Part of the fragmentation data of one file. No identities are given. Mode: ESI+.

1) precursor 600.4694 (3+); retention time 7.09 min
<133.086, 16.5>
<177.112, 7.9>
<284.887, 6.6>
<386.838, 34.4>
<404.847, 100.0>
<415.251, 38.3>
<600.470, 7.3>
<696.551, 5.1>
<756.608, 5.1>
<1185.110, 5.2>

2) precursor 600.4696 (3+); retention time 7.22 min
<133.086, 18.2>
<177.112, 7.2>
<386.839, 38.9>
<404.847, 100.0>
<415.254, 37.9>
<453.333, 4.4>
<500.279, 4.1>
<534.817, 4.1>
<600.470, 6.8>
<1231.137, 5.9>

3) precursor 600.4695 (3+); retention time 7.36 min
<133.086, 19.7>
<177.113, 8.8>
<284.890, 4.6>
<386.838, 33.9>
<404.848, 100.0>
<415.256, 26.9>
<600.471, 5.2>
<876.661, 5.9>
<1194.076, 6.5>
<1672.828, 5.8>

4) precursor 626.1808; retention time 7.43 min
<237.079, 100.0>

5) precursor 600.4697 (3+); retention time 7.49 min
<133.086, 21.1>
<177.112, 8.2>
<284.888, 6.5>
<386.838, 38.7>
<404.848, 100.0>
<415.254, 44.5>
<513.582, 4.5>
<516.901, 4.5>
<615.054, 4.7>
<1011.263, 5.6>

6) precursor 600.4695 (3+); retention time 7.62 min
<133.086, 17.9>
<164.931, 5.1>
<177.112, 8.0>
<386.840, 29.7>
<404.848, 100.0>
<415.254, 40.3>
<494.176, 4.9>
<600.467, 9.0>
<603.489, 5.3>
<1332.456, 5.2>

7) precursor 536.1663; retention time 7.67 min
<73.047, 6.2>
<149.045, 18.3>
<167.056, 15.3>
<239.095, 6.8>
<281.050, 22.2>
<299.061, 100.0>
<344.974, 6.4>
<359.029, 9.1>
<415.035, 23.9>
<503.108, 6.9>

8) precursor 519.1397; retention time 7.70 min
<73.047, 14.6>
<149.045, 22.4>
<167.055, 18.6>
<239.095, 11.7>
<281.051, 17.9>
<299.062, 100.0>
<344.976, 17.7>
<359.029, 5.7>
<402.810, 5.0>
<415.037, 19.8>

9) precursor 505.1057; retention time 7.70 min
<87.901, 12.2>
<149.044, 16.7>
<299.061, 56.7>
<300.062, 13.2>
<301.060, 49.0>
<311.086, 12.4>
<361.026, 14.9>
<406.809, 100.0>
<417.037, 21.7>
<475.831, 12.1>

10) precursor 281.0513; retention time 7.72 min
<51.009, 3.9>
<55.019, 3.5>
<86.118, 3.5>
<150.028, 5.0>
<151.028, 5.0>
<176.006, 3.9>
<221.082, 6.6>
<239.096, 5.4>
<266.999, 5.6>
<281.051, 100.0>

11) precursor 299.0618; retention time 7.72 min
<187.001, 8.1>
<281.051, 24.7>
<283.765, 5.8>
<299.061, 100.0>

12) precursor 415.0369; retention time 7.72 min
<73.047, 18.9>
<91.057, 3.4>
<119.086, 100.0>
<120.966, 3.3>
<314.851, 3.0>
<344.975, 21.7>
<415.038, 29.7>

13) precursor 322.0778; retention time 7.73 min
<233.101, 3.2>
<271.895, 3.6>
<281.052, 15.6>
<294.206, 4.0>
<295.076, 3.2>
<299.062, 100.0>

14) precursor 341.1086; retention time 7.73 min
<53.007, 3.7>
<73.047, 5.2>
<91.058, 7.2>
<281.051, 26.6>
<299.062, 100.0>

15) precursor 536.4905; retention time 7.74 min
<73.047, 8.1>
<149.045, 27.2>
<167.055, 12.2>
<281.051, 32.6>
<299.062, 100.0>
<300.062, 17.3>
<344.976, 8.8>
<359.028, 11.7>
<415.037, 28.6>
<503.107, 8.2>

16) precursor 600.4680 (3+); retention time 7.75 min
<133.086, 18.5>
<177.112, 15.4>
<284.890, 4.4>
<386.836, 29.9>
<404.848, 100.0>
<415.254, 34.7>
<502.824, 3.8>
<600.470, 16.3>
<771.841, 3.9>
<953.283, 4.1>

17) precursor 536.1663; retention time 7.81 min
<149.045, 19.7>
<167.056, 13.5>
<223.064, 5.7>
<239.095, 7.7>
<281.051, 19.9>
<299.062, 100.0>
<344.977, 9.2>
<359.028, 12.2>
<415.037, 29.7>
<503.108, 7.7>

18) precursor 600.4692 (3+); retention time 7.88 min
<133.086, 18.9>
<177.112, 7.7>
<266.880, 5.2>
<386.838, 34.9>
<404.848, 100.0>
<415.255, 39.6>
<478.191, 4.8>
<734.647, 5.1>
<1007.896, 5.4>
<1396.501, 5.9>

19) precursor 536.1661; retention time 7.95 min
<88.112, 3.9>
<149.045, 7.3>
<167.056, 6.4>
<223.064, 5.5>
<239.095, 7.4>
<281.052, 17.0>
<299.062, 100.0>
<359.029, 7.7>
<415.037, 24.3>
<503.107, 4.5>

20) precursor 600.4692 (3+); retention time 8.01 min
<133.085, 18.4>
<177.112, 17.4>
<284.889, 4.0>
<291.441, 3.8>
<291.786, 4.0>
<386.837, 35.0>
<404.847, 100.0>
<415.256, 35.9>
<600.473, 4.4>
<1700.090, 5.6>

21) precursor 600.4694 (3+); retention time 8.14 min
<133.085, 20.7>
<177.112, 7.8>
<284.888, 7.6>
<386.836, 27.8>
<404.848, 100.0>
<415.255, 41.9>
<600.474, 6.5>
<661.850, 5.0>
<1016.957, 5.2>
<1630.488, 6.5>

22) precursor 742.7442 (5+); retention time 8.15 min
<426.038, 5.2>
<510.773, 5.7>
<528.778, 55.8>
<546.788, 100.0>
<626.753, 7.6>
<644.769, 23.1>
<1171.044, 5.6>
<1444.225, 6.1>
<1511.896, 5.6>
<3020.225, 7.1>

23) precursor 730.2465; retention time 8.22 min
<237.079, 100.0>
<311.097, 5.1>

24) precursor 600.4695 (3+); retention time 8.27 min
<133.086, 15.8>
<177.112, 8.1>
<284.889, 6.4>
<337.939, 3.4>
<386.837, 27.7>
<404.847, 100.0>
<415.254, 33.3>
<420.609, 3.6>
<600.470, 13.9>
<655.341, 3.8>

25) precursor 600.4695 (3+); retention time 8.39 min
<133.085, 18.2>
<177.112, 18.4>
<386.837, 30.4>
<404.847, 100.0>
<415.255, 28.3>
<549.485, 4.9>
<600.470, 4.8>
<641.824, 4.9>
<1553.357, 5.5>
<1590.355, 5.1>

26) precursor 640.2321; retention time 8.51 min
<237.080, 100.0>
<283.264, 11.0>
<311.099, 3.5>

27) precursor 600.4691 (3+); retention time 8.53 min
<133.086, 14.7>
<177.112, 11.7>
<284.889, 4.6>
<364.325, 3.4>
<386.838, 22.0>
<404.848, 100.0>
<415.255, 38.3>
<600.470, 4.9>
<1148.136, 4.5>
<1168.642, 4.3>

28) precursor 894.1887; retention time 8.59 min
<73.047, 57.2>
<91.057, 57.2>
<102.126, 50.0>
<125.081, 44.2>
<248.275, 45.8>
<580.117, 50.6>
<594.932, 100.0>

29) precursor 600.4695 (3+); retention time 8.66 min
<133.086, 17.6>
<164.930, 3.3>
<177.112, 10.8>
<386.838, 22.6>
<404.848, 100.0>
<415.254, 34.2>
<513.880, 3.2>
<537.474, 3.1>
<600.471, 6.0>
<827.383, 3.1>

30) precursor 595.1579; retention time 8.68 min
<50.942, 11.7>
<71.976, 12.4>
<89.015, 12.5>
<254.831, 17.2>
<336.226, 14.9>
<357.066, 21.0>
<398.832, 100.0>
<471.993, 19.8>

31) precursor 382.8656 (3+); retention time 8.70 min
<91.367, 3.1>
<142.948, 8.5>
<164.930, 66.1>
<244.897, 5.4>
<262.907, 19.1>
<266.879, 42.4>
<284.889, 100.0>
<346.844, 3.4>
<364.855, 5.9>
<382.866, 3.1>

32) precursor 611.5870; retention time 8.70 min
<73.047, 22.7>
<221.084, 16.2>
<239.095, 21.6>
<240.096, 12.2>
<285.010, 14.2>
<299.062, 18.0>
<300.062, 14.0>
<355.070, 79.8>
<356.071, 100.0>
<357.068, 36.3>

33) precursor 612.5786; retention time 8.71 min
<73.047, 19.5>
<221.084, 12.9>
<239.095, 20.9>
<285.010, 9.9>
<299.062, 13.5>
<301.059, 13.0>
<355.070, 55.0>
<356.071, 43.2>
<357.068, 100.0>
<358.068, 15.9>

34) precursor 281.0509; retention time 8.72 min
<135.050, 4.3>
<149.024, 9.3>
<150.027, 8.5>
<151.029, 6.4>
<166.162, 4.1>
<182.903, 4.4>
<221.084, 30.1>
<239.095, 66.4>
<267.000, 5.1>
<281.051, 100.0>

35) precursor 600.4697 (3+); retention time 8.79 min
<133.086, 21.3>
<177.112, 14.8>
<284.891, 4.6>
<386.838, 35.7>
<404.847, 100.0>
<415.254, 46.3>
<549.286, 4.5>
<863.150, 5.0>
<1060.784, 4.5>
<1365.940, 5.3>

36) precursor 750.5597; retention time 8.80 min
<88.112, 100.0>

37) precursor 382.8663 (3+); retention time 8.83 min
<142.948, 8.3>
<164.930, 61.5>
<244.897, 5.2>
<262.907, 17.8>
<266.878, 41.4>
<284.889, 100.0>
<346.844, 3.7>
<364.855, 6.7>

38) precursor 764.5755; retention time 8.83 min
<102.128, 100.0>
<160.855, 3.1>
<459.081, 3.1>
<753.859, 3.9>

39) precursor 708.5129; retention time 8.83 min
<71.910, 16.6>
<262.077, 15.5>
<319.376, 18.1>
<348.209, 19.3>
<495.263, 65.8>
<519.371, 15.9>
<551.327, 100.0>
<607.388, 92.8>
<663.451, 99.5>

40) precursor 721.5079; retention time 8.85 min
<57.018, 3.7>
<59.061, 100.0>
<76.076, 3.9>
<183.037, 4.6>
<261.763, 4.3>

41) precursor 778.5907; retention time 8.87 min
<116.143, 100.0>

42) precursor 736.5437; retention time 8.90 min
<74.097, 100.0>
<82.923, 3.6>
<187.037, 3.8>
<190.843, 3.7>
<197.914, 3.8>
<197.998, 4.6>
<333.191, 4.3>
<504.748, 5.8>
<522.760, 19.0>
<540.768, 7.1>

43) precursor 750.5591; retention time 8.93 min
<88.112, 100.0>

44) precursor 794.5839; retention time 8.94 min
<69.989, 3.6>
<86.925, 3.9>
<87.901, 3.6>
<132.138, 100.0>
<187.103, 3.9>
<348.916, 4.3>
<493.973, 4.2>

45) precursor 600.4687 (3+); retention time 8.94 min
<133.086, 20.9>
<177.112, 12.4>
<361.508, 3.6>
<386.836, 27.6>
<404.848, 100.0>
<415.253, 37.9>
<600.476, 6.3>
<818.024, 3.5>
<1236.280, 3.5>
<1502.299, 4.5>

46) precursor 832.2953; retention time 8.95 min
<73.047, 12.3>
<223.064, 11.5>
<281.053, 10.3>
<285.009, 31.3>
<299.061, 56.9>
<355.070, 100.0>
<359.029, 54.4>
<371.102, 13.2>
<429.090, 29.2>
<775.869, 9.5>

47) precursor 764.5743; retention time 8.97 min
<102.128, 100.0>

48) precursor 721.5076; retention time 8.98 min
<59.061, 100.0>

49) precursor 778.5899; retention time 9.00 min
<116.143, 100.0>

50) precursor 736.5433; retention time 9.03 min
<74.097, 100.0>
<522.764, 8.9>
<540.772, 5.0>

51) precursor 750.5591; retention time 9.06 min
<88.112, 100.0>

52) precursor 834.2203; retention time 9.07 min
<73.047, 51.8>
<149.045, 46.5>
<239.094, 38.4>
<464.314, 37.2>
<534.966, 100.0>
<727.816, 31.2>

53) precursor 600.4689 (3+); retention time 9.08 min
<133.086, 20.4>
<177.112, 6.1>
<284.889, 6.7>
<386.839, 29.8>
<404.848, 100.0>
<415.252, 33.0>
<600.471, 11.9>
<1210.583, 4.2>
<1394.501, 4.1>
<1711.314, 3.8>

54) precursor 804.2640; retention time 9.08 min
<237.079, 100.0>
<311.098, 9.7>

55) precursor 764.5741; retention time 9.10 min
<102.128, 100.0>

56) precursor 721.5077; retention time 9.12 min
<59.061, 100.0>

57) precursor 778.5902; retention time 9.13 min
<116.143, 100.0>

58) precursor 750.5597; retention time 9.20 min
<88.112, 100.0>

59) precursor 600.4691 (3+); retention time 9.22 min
<133.086, 16.4>
<177.112, 5.2>
<221.139, 3.2>
<284.888, 6.3>
<386.838, 28.0>
<404.848, 100.0>
<415.255, 30.6>
<600.467, 6.0>
<917.345, 3.4>
<1786.498, 4.3>

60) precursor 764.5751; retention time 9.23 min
<102.128, 100.0>

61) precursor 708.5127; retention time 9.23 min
<50.915, 5.1>
<59.014, 5.2>
<62.966, 6.9>
<86.967, 6.9>
<140.903, 5.9>
<495.264, 49.8>
<507.683, 7.7>
<551.331, 81.9>
<607.390, 100.0>
<663.450, 81.4>

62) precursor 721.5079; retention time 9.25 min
<59.061, 100.0>
<238.781, 4.4>
<381.451, 4.0>
<612.321, 4.4>

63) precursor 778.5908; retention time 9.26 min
<116.144, 100.0>

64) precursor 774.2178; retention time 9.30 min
<237.079, 100.0>
<299.062, 5.0>
<355.069, 4.0>

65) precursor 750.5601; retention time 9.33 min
<88.112, 100.0>

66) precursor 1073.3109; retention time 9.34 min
<223.064, 9.5>
<281.051, 10.5>
<285.010, 10.5>
<299.062, 31.3>
<355.070, 100.0>
<356.071, 55.5>
<359.028, 47.7>
<360.029, 12.0>
<371.101, 20.3>
<429.087, 25.3>

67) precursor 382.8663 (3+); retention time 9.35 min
<142.948, 8.8>
<164.930, 65.8>
<244.896, 5.8>
<262.907, 17.9>
<266.878, 45.1>
<284.889, 100.0>
<346.842, 4.4>
<364.856, 3.8>

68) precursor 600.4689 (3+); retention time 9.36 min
<133.086, 16.5>
<177.112, 15.3>
<284.889, 4.8>
<386.837, 30.3>
<404.848, 100.0>
<415.255, 41.4>
<600.470, 7.4>
<734.098, 4.3>
<776.230, 4.4>
<1746.220, 4.9>

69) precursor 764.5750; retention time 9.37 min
<102.128, 100.0>

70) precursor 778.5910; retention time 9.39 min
<103.076, 3.1>
<116.144, 100.0>
<237.081, 5.5>
<450.833, 3.7>

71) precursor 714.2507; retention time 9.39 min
<237.079, 100.0>
<311.096, 4.6>
<420.820, 3.3>

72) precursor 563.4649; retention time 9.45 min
<87.899, 11.8>
<105.877, 8.2>
<495.462, 11.3>
<563.467, 100.0>

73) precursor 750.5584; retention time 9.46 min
<88.112, 100.0>

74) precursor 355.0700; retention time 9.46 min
<73.047, 44.9>
<91.058, 25.7>
<103.075, 49.2>
<104.079, 3.9>
<256.889, 12.9>
<266.998, 7.2>
<274.901, 13.4>
<285.010, 62.1>
<285.042, 2.7>
<355.070, 100.0>

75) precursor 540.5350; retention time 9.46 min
<91.980, 5.8>
<98.024, 7.6>
<201.016, 6.9>
<256.263, 7.4>
<473.543, 7.5>
<534.009, 8.2>
<540.537, 100.0>

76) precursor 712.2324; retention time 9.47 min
<149.045, 89.0>
<308.249, 85.8>
<318.350, 100.0>
<469.468, 89.2>

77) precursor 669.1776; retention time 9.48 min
<58.956, 39.6>
<59.050, 43.7>
<87.074, 44.9>
<275.777, 52.9>
<283.262, 100.0>
<311.293, 95.6>
<384.354, 53.8>

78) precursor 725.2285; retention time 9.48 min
<59.061, 100.0>
<369.276, 3.4>

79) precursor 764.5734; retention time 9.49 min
<102.128, 100.0>

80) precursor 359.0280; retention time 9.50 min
<50.928, 1.9>
<73.047, 6.1>
<86.101, 2.2>
<177.088, 60.8>
<207.099, 52.1>
<255.982, 2.8>
<283.153, 5.3>
<341.018, 19.1>
<359.028, 100.0>

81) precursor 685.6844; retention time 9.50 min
<73.047, 52.1>
<239.095, 46.3>
<355.070, 67.9>
<356.070, 62.7>
<359.028, 100.0>
<360.029, 75.8>
<361.026, 46.0>
<429.089, 61.4>
<430.089, 86.7>
<431.087, 54.5>

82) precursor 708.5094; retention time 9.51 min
<139.814, 12.9>
<495.264, 66.5>
<533.654, 14.8>
<541.232, 16.5>
<551.326, 80.1>
<580.702, 17.6>
<607.390, 100.0>
<663.450, 59.9>

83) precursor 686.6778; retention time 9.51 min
<73.047, 52.1>
<239.095, 38.3>
<355.070, 47.6>
<357.068, 58.8>
<359.028, 73.9>
<360.029, 50.0>
<361.026, 90.2>
<429.089, 43.0>
<430.089, 45.4>
<431.087, 100.0>

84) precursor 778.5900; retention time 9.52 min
<59.050, 4.9>
<79.105, 3.6>
<116.143, 100.0>
<134.054, 4.5>
<201.112, 4.8>
<630.755, 4.8>

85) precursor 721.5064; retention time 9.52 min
<51.061, 4.8>
<55.915, 5.0>
<59.061, 100.0>
<121.140, 6.4>
<126.102, 5.9>
<278.017, 6.4>
<303.099, 6.5>
<311.863, 6.1>

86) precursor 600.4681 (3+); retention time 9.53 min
<133.086, 16.3>
<177.112, 12.3>
<284.888, 10.2>
<386.838, 27.6>
<404.848, 100.0>
<415.254, 33.9>
<502.820, 3.8>
<600.471, 12.8>
<841.459, 3.4>
<1000.677, 3.3>

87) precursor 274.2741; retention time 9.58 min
<106.085, 0.8>
<274.274, 100.0>

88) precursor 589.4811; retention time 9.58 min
<57.021, 5.8>
<101.953, 5.8>
<115.120, 5.7>
<232.182, 5.6>
<513.549, 6.2>
<589.481, 100.0>

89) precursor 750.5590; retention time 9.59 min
<88.112, 100.0>

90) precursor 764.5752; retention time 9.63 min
<102.128, 100.0>

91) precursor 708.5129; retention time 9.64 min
<93.947, 10.7>
<141.155, 12.3>
<416.339, 12.6>
<495.266, 68.3>
<551.329, 93.8>
<607.387, 100.0>
<663.452, 82.2>

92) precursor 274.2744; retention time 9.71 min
<93.907, 0.7>
<274.274, 100.0>

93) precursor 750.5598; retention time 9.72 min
<88.112, 100.0>

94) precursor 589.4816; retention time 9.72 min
<73.061, 4.7>
<108.107, 5.8>
<162.872, 5.7>
<186.915, 5.4>
<247.222, 5.9>
<589.482, 100.0>

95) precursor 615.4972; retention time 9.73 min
<68.084, 4.4>
<68.979, 4.4>
<116.955, 6.4>
<573.632, 6.5>
<615.497, 100.0>

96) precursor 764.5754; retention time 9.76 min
<102.128, 100.0>

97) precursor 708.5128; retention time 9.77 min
<65.086, 12.4>
<167.959, 14.5>
<400.254, 18.3>
<551.328, 100.0>
<607.391, 100.0>
<663.447, 58.4>

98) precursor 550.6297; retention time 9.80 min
<550.629, 100.0>

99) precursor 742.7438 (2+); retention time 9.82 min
<223.063, 7.9>
<263.968, 3.9>
<426.832, 5.5>
<492.754, 5.2>
<510.769, 26.8>
<528.778, 80.8>
<546.790, 100.0>
<626.759, 3.8>
<634.146, 4.0>
<1034.193, 4.0>

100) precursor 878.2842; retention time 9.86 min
<237.079, 100.0>
<311.098, 4.3>
<437.192, 3.2>
<864.960, 3.1>

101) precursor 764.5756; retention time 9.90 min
<87.905, 3.3>
<102.128, 100.0>
<332.022, 3.3>
<414.779, 3.6>

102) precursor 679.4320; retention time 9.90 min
<92.078, 3.4>
<208.162, 3.6>
<229.153, 3.5>
<329.327, 3.9>
<455.181, 6.1>
<480.708, 4.1>
<511.244, 100.0>
<543.711, 3.9>
<567.302, 6.8>
<637.430, 3.8>

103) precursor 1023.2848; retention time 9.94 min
<87.902, 88.9>
<206.960, 74.0>
<361.185, 79.7>
<458.989, 100.0>
<783.999, 95.5>

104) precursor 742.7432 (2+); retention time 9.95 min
<110.391, 4.4>
<223.062, 5.1>
<318.388, 3.7>
<426.830, 5.9>
<510.767, 28.2>
<528.777, 92.1>
<546.720, 5.0>
<546.790, 100.0>
<608.741, 5.8>
<626.753, 4.8>

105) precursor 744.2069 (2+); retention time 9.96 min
<239.095, 23.4>
<281.051, 30.0>
<299.062, 100.0>
<355.070, 32.1>
<359.028, 45.6>
<415.037, 37.1>
<429.088, 27.9>
<503.107, 29.9>
<530.742, 18.4>
<548.752, 54.5>

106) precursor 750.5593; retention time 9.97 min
<88.112, 100.0>

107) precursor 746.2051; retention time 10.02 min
<59.050, 21.8>
<225.044, 23.2>
<299.062, 100.0>
<357.061, 21.3>
<359.029, 24.0>
<417.398, 22.2>
<430.653, 20.1>
<441.429, 20.7>
<538.646, 19.0>
<667.582, 24.3>

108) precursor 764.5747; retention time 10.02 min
<59.050, 3.3>
<102.128, 100.0>

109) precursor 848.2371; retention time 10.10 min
<87.899, 3.5>
<152.842, 3.2>
<194.199, 3.3>
<237.079, 100.0>
<323.002, 3.6>
<355.071, 5.5>
<485.330, 3.6>

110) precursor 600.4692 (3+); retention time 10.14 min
<133.085, 14.2>
<177.112, 11.7>
<284.889, 3.9>
<386.837, 23.7>
<404.847, 100.0>
<404.897, 4.9>
<415.255, 31.0>
<502.827, 4.4>
<600.469, 5.4>
<1530.706, 3.8>

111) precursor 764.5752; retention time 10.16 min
<102.128, 100.0>
<268.926, 3.1>
<299.265, 3.3>
<716.391, 3.1>

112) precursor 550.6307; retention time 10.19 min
<149.061, 2.6>
<150.064, 2.3>
<151.875, 2.3>
<182.017, 2.3>
<334.125, 2.4>
<377.795, 2.8>
<482.014, 2.9>
<500.292, 2.5>
<543.791, 2.6>
<550.629, 100.0>

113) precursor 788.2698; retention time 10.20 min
<237.080, 100.0>
<311.098, 8.2>

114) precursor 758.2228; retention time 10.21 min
<149.045, 15.5>
<167.055, 13.1>
<239.095, 22.6>
<281.051, 14.8>
<299.062, 100.0>
<341.018, 13.2>
<355.072, 27.7>
<359.028, 47.5>
<415.035, 20.6>
<429.089, 23.2>

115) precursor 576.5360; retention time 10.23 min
<50.329, 32.2>
<75.229, 37.6>
<91.374, 100.0>
<105.286, 46.9>
<106.196, 47.7>
<118.537, 43.1>
<175.145, 44.3>
<451.649, 57.6>
<527.674, 43.5>

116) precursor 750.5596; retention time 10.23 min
<88.112, 100.0>

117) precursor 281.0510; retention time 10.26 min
<73.046, 2.0>
<116.844, 1.7>
<149.022, 2.3>
<150.025, 3.5>
<151.027, 2.1>
<221.085, 11.7>
<239.095, 20.6>
<265.019, 8.7>
<266.997, 6.0>
<281.051, 100.0>

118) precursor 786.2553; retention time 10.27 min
<55.955, 73.4>
<57.107, 67.1>
<63.094, 77.1>
<78.797, 74.0>
<86.215, 77.9>
<87.535, 86.9>
<89.427, 87.9>
<131.424, 77.6>
<763.314, 100.0>

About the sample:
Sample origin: Homo sapiens
MS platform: Thermo Q Exactive Orbitrap
Preparation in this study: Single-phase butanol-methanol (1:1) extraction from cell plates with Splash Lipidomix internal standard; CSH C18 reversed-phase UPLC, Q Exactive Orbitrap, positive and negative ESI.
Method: positive polarity, reversed-phase C18
Material: LNCaP AI cells
Extract: butanol-methanol (1:1)
This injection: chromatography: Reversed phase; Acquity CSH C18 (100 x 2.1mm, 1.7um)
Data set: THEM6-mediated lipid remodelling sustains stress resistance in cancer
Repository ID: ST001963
